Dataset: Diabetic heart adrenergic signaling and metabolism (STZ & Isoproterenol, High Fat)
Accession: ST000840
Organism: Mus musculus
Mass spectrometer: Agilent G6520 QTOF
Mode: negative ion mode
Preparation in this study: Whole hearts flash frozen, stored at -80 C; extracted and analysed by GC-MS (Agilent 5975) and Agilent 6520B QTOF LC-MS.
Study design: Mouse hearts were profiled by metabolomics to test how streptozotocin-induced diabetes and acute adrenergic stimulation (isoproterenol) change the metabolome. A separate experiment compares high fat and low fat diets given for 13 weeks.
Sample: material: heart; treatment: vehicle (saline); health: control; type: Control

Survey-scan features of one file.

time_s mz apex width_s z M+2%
1497 347.020 8.1e2 6 - -
1499 338.880 1.2e3 23 - -
1499 397.847 1.1e3 50 - -
1499 294.875 8.4e2 30 - -
1502 136.927 3.9e3 334 - -
1502 233.030 1.1e3 11 - -
1502 395.848 9.0e2 21 - -
1503 314.887 9.9e2 15 - -
1506 398.844 1.1e3 126 - -
1507 174.944 1.8e3 63 - -
1510 194.912 1.8e3 11 - -
1510 314.890 1.1e3 12 - -
1516 310.886 2.4e3 271 - -
1516 173.946 2.0e3 286 - -
1521 395.850 1.0e3 25 - -
1521 366.870 9.4e2 21 - -
1522 1121.979 9.3e2 159 - -
1524 228.999 1.0e3 67 - -
1526 314.888 1.0e3 10 - -
1528 257.911 1.9e3 35 - -
1535 156.936 1.6e3 119 - -
1536 335.885 1.7e3 161 - -
1542 380.886 1.0e3 42 - -
1543 350.842 8.2e2 23 - -
1546 352.840 1.0e3 68 - -
1547 505.966 1.4e3 27 - -
1548 230.903 9.3e2 26 - -
1549 318.869 9.7e2 74 - -
1550 194.909 1.5e3 13 - -
1552 314.890 1.0e3 26 - -
1554 276.918 1.1e3 12 - -
1555 138.931 1.1e3 43 - -
1556 338.879 1.3e3 57 - -
1557 257.910 2.2e3 47 - -
1558 330.900 1.1e3 66 - -
1560 396.846 3.3e3 242 - -
1560 293.874 9.9e2 13 - -
1561 116.949 1.7e3 5 - -
1561 191.007 8.9e2 37 - -
1563 294.874 9.0e2 84 - -
1564 427.005 1.9e3 13 1 -
1564 350.842 1.0e3 33 - -
1566 447.983 2.1e3 12 1 -
1566 138.929 8.8e2 6 - -
1566 407.258 7.9e2 20 - -
1567 440.852 1.2e3 81 1 -
1567 397.848 1.1e3 45 - -
1568 456.810 8.0e2 53 - -
1569 214.902 2.2e3 157 - -
1570 335.884 1.5e3 42 - -
1572 138.931 8.3e2 27 - -
1574 534.786 8.1e2 113 - -
1576 312.891 2.7e3 161 - -
1576 338.878 1.3e3 27 - -
1576 314.889 1.2e3 31 - -
1576 366.871 9.9e2 54 - -
1577 274.866 1.5e3 84 - -
1578 174.944 1.9e3 91 - -
1579 397.843 9.9e2 12 - -
1580 337.881 1.8e3 160 - -
1580 259.907 1.8e3 320 - -
1581 332.841 1.1e3 46 - -
1584 276.917 7.9e2 22 - -
1588 426.000 9.8e2 20 - -
1591 310.887 1.6e3 12 - -
1591 503.256 1.3e3 49 - -
1593 617.319 9.1e2 5 - -
1593 448.249 8.0e2 6 - -
1594 461.253 1.3e3 14 - -
1594 432.245 1.3e3 21 - -
1594 592.302 8.1e2 24 - -
1595 515.259 8.4e2 23 - -
1597 233.911 4.0e3 285 - -
1597 473.261 1.2e3 53 - -
1597 477.251 1.0e3 11 - -
1598 501.245 1.1e3 28 - -
1598 682.329 8.7e2 14 - -
1598 681.327 8.6e2 17 - -
1598 656.316 8.3e2 19 - -
1599 661.342 1.2e3 27 - -
1599 793.358 8.4e2 23 1 -
1599 605.307 8.3e2 8 - -
1600 234.909 4.0e3 274 - -
1600 287.896 1.6e3 104 - -
1600 635.326 1.4e3 15 - -
1600 174.047 1.0e3 64 - -
1600 293.876 9.4e2 24 - -
1600 675.332 9.4e2 11 - -
1600 663.320 8.8e2 35 - -
1600 657.322 8.5e2 11 - -
1601 699.352 1.8e3 19 1 52
1601 607.352 1.6e3 27 - -
1601 268.887 1.0e3 37 - -
1601 637.329 8.9e2 13 - -
1601 275.206 8.3e2 25 - -
1601 783.391 8.1e2 9 - -
1601 548.270 8.0e2 20 - -
1602 449.268 1.5e3 43 - -
1602 489.258 1.5e3 18 - -
1602 601.298 1.3e3 10 1 -
